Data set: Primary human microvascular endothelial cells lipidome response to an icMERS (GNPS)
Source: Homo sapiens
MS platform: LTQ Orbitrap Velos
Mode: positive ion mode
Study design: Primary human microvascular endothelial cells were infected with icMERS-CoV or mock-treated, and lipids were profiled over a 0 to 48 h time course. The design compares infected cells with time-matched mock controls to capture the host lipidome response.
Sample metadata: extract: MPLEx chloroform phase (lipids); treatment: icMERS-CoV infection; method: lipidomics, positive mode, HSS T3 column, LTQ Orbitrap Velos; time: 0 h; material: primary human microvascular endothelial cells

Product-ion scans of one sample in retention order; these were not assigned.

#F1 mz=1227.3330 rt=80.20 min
strong (>30%): 1210.3657
medium (5-30%): 1227.3339
weak (<5%): 813.5483 1174.4080 1190.2889 1192.3739

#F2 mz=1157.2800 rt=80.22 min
strong (>30%): 284.3220 565.2303 601.4245 757.6856 913.6055 984.4518 1062.2567 1094.2484 1095.4286 1117.2859 1122.2844 1127.7340 1136.2155 1139.8999 1140.5350
medium (5-30%): 450.4339 696.6749 699.6723 789.8328 863.0003 905.9196 926.0038 995.7404 1004.1193 1060.1653 1072.3622 1105.2852 1115.2793

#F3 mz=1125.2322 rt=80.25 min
strong (>30%): 1107.2045 1108.2782
medium (5-30%): 515.3763 798.1227 887.6337 899.2173 1025.3036 1067.8558 1069.1824 1070.1489 1090.2504
weak (<5%): 280.8163 452.5204 463.2778 562.7920 589.7585 660.9761 716.3891 771.1753 814.0416 828.9749 844.9111 869.7067 925.6378 989.9858 1033.0670 1037.2316 1040.7831 1066.2272 1081.0474 1081.6558 1089.4176 1091.1710 1097.1929 1103.3042 1109.0724

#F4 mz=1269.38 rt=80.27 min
strong (>30%): 1251.7784 1252.5544
medium (5-30%): 666.7974 694.6376 871.8721 922.1302 1087.3810 1209.1566 1213.3322 1216.4653 1225.3706 1226.3501 1234.6099 1267.6354
weak (<5%): 503.6549 595.5839 617.7999 635.8716 664.6624 680.9516 685.9591 705.6611 707.8480 709.6343 830.5452 888.6744 936.2382 1029.2655 1032.1610 1101.3806 1126.9734 1181.3738 1199.0870 1231.6267 1233.3679 1253.4086

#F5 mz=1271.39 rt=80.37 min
strong (>30%): 1253.5320 1254.3645
medium (5-30%): 543.5701 621.5165 667.5522 681.6359 694.7303 751.9120 883.5957 985.8091 1148.6509 1212.2219 1219.6005 1229.4188 1235.4309 1236.3279 1256.3058 1267.4510 1269.1863
weak (<5%): 373.2037 583.6199 585.8163 725.7512 764.5741 892.8361 931.3923 987.5209 990.9267 1133.7208 1158.1049 1162.3230 1174.1932 1195.4766 1214.4923 1228.5303 1243.1973

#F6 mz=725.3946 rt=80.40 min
strong (>30%): 351.3792 364.3294 608.7433 708.4713
medium (5-30%): 333.3787 340.1485 361.2792 362.3940 365.3619 627.6473 666.4668 706.9517 707.7698
weak (<5%): 341.1355 440.3501 497.0349 538.5649 556.4537 578.4734 579.7641 584.5369 591.4361 594.9048 628.7612 630.6975 638.5231 640.4207 651.6818 652.6555 662.7468 664.8459 667.4261 668.5389 686.8906 717.0475 717.6597

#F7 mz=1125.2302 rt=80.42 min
strong (>30%): 1109.4171 1110.3252
medium (5-30%): 312.1691 375.2022 517.3489 592.3123 771.1700 827.7324 840.4090 916.1210 930.0984 935.9432 951.2673 987.0606 1016.1446 1030.2809 1067.9122 1070.3774 1089.5536 1092.4097 1093.5304 1097.5232 1107.1990 1108.4374
weak (<5%): 263.3127 491.3746 608.6801 759.0467 775.7170 777.2322 824.0092 847.0667 912.0208 927.3611 994.1787 1072.1207

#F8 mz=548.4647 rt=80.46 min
strong (>30%): 490.4965 530.5627 531.5024
medium (5-30%): 136.9720 179.1317 237.2724 252.8326 264.2502 289.2821 296.0975 305.2792 306.2557 309.9645 312.8568 334.2666 365.3111 390.3337 394.4784 395.4468 404.4146 407.4856 411.4108 425.5053 436.3916 437.2072 447.3023 449.4347 451.3829 463.0330 475.3963 489.8014 491.4963 503.3775 505.6940 520.6566 532.4872

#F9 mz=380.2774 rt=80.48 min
strong (>30%): 321.1726 362.3323 380.2784
medium (5-30%): 268.3111 312.3451 322.2867 323.1932 344.3519 364.2305
weak (<5%): 155.0355 168.1703 175.2163 181.2086 183.0881 193.9015 258.2630 288.3037 292.1792 309.6872 326.2296 331.0971 335.9558 338.2473 344.9807 348.3321

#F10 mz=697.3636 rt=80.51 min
strong (>30%): 323.3138 580.7564 680.3408
medium (5-30%): 305.3744 340.0092 552.6608 678.9243
weak (<5%): 296.2307 303.2663 307.2396 312.2590 370.3935 384.4354 401.9019 471.1752 524.3331 537.5242 550.4706 566.7491 574.6634 587.5733 601.9878 610.5609 613.8359 621.3494 623.7567 633.3262 635.8851 636.5706 637.6686 654.3981 662.5026 670.5295 675.9230 688.9890

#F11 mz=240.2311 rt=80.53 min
strong (>30%): 169.1938 181.1921 182.0406 207.1664 223.1697
medium (5-30%): 55.0076 99.1157 154.2037 164.1671 183.1828 184.1433 196.1957 199.0622 205.1299 212.0571 224.2664
weak (<5%): 102.1151 112.0168 133.9294 150.1070 165.1898 177.1610 200.0210 204.1620 209.2007

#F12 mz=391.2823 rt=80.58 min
strong (>30%): 149.0394 279.1488
medium (5-30%): 113.1277 167.0128 261.0365
